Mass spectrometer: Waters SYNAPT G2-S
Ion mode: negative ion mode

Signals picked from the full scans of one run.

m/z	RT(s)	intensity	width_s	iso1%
197.890	13	1.7e2	10	-
336.860	14	1.8e2	8	-
197.893	16	1.5e2	10	-
194.905	18	1.8e2	14	-
151.924	18	1.4e2	4	-
195.912	19	1.6e2	9	-
330.840	20	1.5e2	11	-
206.973	22	1.7e2	14	-
178.978	22	1.4e2	7	-
226.917	26	1.6e2	13	-
130.966	27	8.3e2	20	-
196.885	27	2.8e2	17	-
316.888	28	1.8e2	4	-
313.061	29	1.4e2	11	-
136.940	35	2.1e3	4	-
166.932	35	2.0e3	6	-
234.923	35	1.5e3	4	-
248.898	36	2.0e3	6	-
217.119	37	6.9e2	4	-
264.927	37	6.7e2	7	-
145.098	38	7.6e2	8	-
391.101	39	1.8e3	4	-
217.030	39	1.4e3	4	-
154.017	39	8.5e2	3	-
124.991	40	2.3e3	6	-
212.023	40	2.0e3	4	-
628.177	40	1.8e3	4	-
113.024	40	1.4e3	4	-
262.057	40	1.2e3	4	-
308.099	40	1.2e3	4	-
180.034	40	1.2e3	3	-
141.019	40	1.1e3	4	-
259.013	40	9.5e2	7	-
221.066	40	7.9e2	7	-
128.035	40	6.2e2	8	-
181.018	40	6.2e2	7	-
673.233	40	6.0e2	5	-
357.103	40	5.0e2	5	-
245.043	40	4.2e2	5	-
176.056	40	3.3e2	5	-
265.056	41	1.9e3	3	-
549.168	41	1.8e3	4	-
163.025	41	1.7e3	7	-
220.083	41	1.4e3	3	-
347.075	41	1.2e3	4	-
267.071	41	1.2e3	4	-
373.040	41	1.1e3	5	-
132.030	41	1.1e3	5	-
203.067	41	9.5e2	3	-
143.035	41	8.8e2	5	-
648.198	41	7.7e2	4	-
281.088	41	7.4e2	4	-
187.109	41	6.7e2	5	-
171.006	41	5.6e2	7	-
272.090	41	5.0e2	3	-
203.104	41	4.6e2	4	-
229.048	41	4.5e2	9	-
172.062	41	4.5e2	6	-
144.030	42	1.6e3	4	-
190.017	42	1.0e3	9	-
298.024	42	8.8e2	7	-
242.077	42	7.8e2	5	-
225.052	42	7.7e2	6	-
747.268	42	7.6e2	3	-
119.034	42	6.8e2	9	-
290.089	42	5.9e2	4	-
876.310	42	3.6e2	6	-
106.981	43	8.3e2	7	-
285.967	43	7.4e2	6	-
316.115	43	7.2e2	5	-
554.136	43	6.0e2	5	-
211.000	43	3.9e2	8	-
202.035	43	3.8e2	6	-
241.980	44	2.2e3	4	-
146.046	44	1.2e3	6	-
337.077	44	1.0e3	6	-
206.997	44	1.0e3	4	-
322.045	44	9.9e2	6	-
103.003	44	8.0e2	9	-
240.018	44	7.6e2	8	-
116.035	44	7.2e2	8	-
317.073	44	7.2e2	6	-
207.051	44	6.2e2	6	-
293.053	44	5.9e2	6	-
243.018	44	4.0e2	7	-
236.023	44	3.8e2	8	-
259.094	44	2.6e2	7	-
252.055	46	1.5e3	4	-
314.020	46	1.0e3	6	-
115.040	46	9.6e2	4	-
208.028	46	8.4e2	7	-
170.046	46	3.2e2	8	-
359.948	46	3.1e2	7	-
216.909	47	1.6e3	7	-
232.883	47	6.9e2	7	-
359.157	47	4.9e2	6	-
243.957	47	4.1e2	6	-
295.012	47	3.7e2	5	-
174.041	48	1.6e3	3	-
332.952	48	1.2e3	8	-
348.926	48	1.1e3	7	-
291.035	48	7.1e2	5	-
442.985	49	1.8e3	5	-
427.010	49	1.6e3	4	-
191.419	49	9.3e2	4	-
191.371	49	8.6e2	4	-
191.445	49	7.5e2	11	-
191.429	49	7.4e2	5	-
326.943	49	7.1e2	8	-
457.941	49	6.7e2	6	45
235.045	49	6.6e2	5	-
524.977	49	6.6e2	5	-
111.227	49	6.2e2	3	-
473.916	49	5.8e2	4	-
331.127	49	5.5e2	6	-
391.969	49	5.3e2	7	-
423.000	49	4.9e2	7	-
457.125	49	3.8e2	4	-
418.954	49	2.8e2	12	-
191.346	50	8.5e2	3	-
613.021	50	8.3e2	4	-
111.234	50	7.3e2	5	-
331.948	50	7.0e2	9	-
433.962	50	5.3e2	6	-
492.965	50	5.2e2	6	-
191.328	50	4.7e2	5	-
191.362	50	4.7e2	6	-
111.220	50	3.8e2	10	-
191.353	50	3.8e2	5	-
426.071	50	3.6e2	9	-
345.964	50	3.0e2	9	-
191.472	50	2.9e2	10	-
636.018	50	2.6e2	4	-
184.954	50	2.0e2	4	-
435.088	51	8.9e2	5	-
191.389	51	8.8e2	9	-
103.039	51	7.7e2	6	-
288.987	51	6.4e2	6	-
111.242	51	5.1e2	5	-
301.973	51	5.1e2	6	-
191.318	51	4.5e2	8	-
502.988	51	3.6e2	9	-
857.243	51	3.4e2	6	-
283.962	51	3.2e2	10	-
111.275	51	3.2e2	9	-
191.282	51	3.0e2	9	-
153.030	52	2.2e3	3	-
220.976	52	7.5e2	8	-
327.072	53	1.9e3	6	-
369.105	53	1.4e3	4	-
279.019	53	1.3e3	8	-
268.050	53	1.3e3	9	-
124.040	53	1.1e3	5	-
389.110	53	1.1e3	5	-
111.020	53	1.1e3	4	-
189.981	53	8.4e2	3	-
271.058	53	7.8e2	8	-
271.990	53	6.6e2	4	-
206.012	53	6.2e2	7	-
236.971	53	4.9e2	6	-
236.022	53	4.7e2	7	-
111.170	53	3.6e2	5	-
182.997	53	3.2e2	6	-
191.001	54	1.7e3	4	26
323.043	54	1.4e3	6	-
191.437	54	6.8e2	9	-
111.248	54	5.2e2	11	-
489.075	54	3.9e2	4	-
206.049	54	3.8e2	6	-
191.250	54	3.3e2	6	-
442.067	54	2.2e2	13	-
257.115	55	2.3e3	7	-
199.025	55	1.6e3	7	-
565.060	55	1.2e3	7	21
177.040	55	1.1e3	7	-
329.088	55	1.0e3	6	-
130.051	55	7.0e2	9	-
204.051	55	6.6e2	7	-
127.040	55	5.5e2	4	-
194.013	55	4.5e2	6	-
253.046	55	3.4e2	6	-
173.057	55	3.2e2	7	-
216.910	57	1.5e3	17	-
210.044	57	1.4e3	10	-
200.987	57	1.1e3	5	-
192.981	57	9.5e2	5	-
373.039	57	6.9e2	6	-
133.050	57	5.1e2	6	-
343.030	58	1.1e3	3	-
365.035	58	7.9e2	3	-
417.949	58	6.2e2	8	-
341.899	58	5.6e2	13	-
252.019	58	5.4e2	5	-
402.988	58	5.2e2	13	-
633.087	58	5.0e2	3	-
206.996	58	4.9e2	7	-
232.884	58	4.8e2	12	-
266.033	58	3.7e2	6	-
131.023	58	3.6e2	19	-
424.973	58	3.2e2	13	-
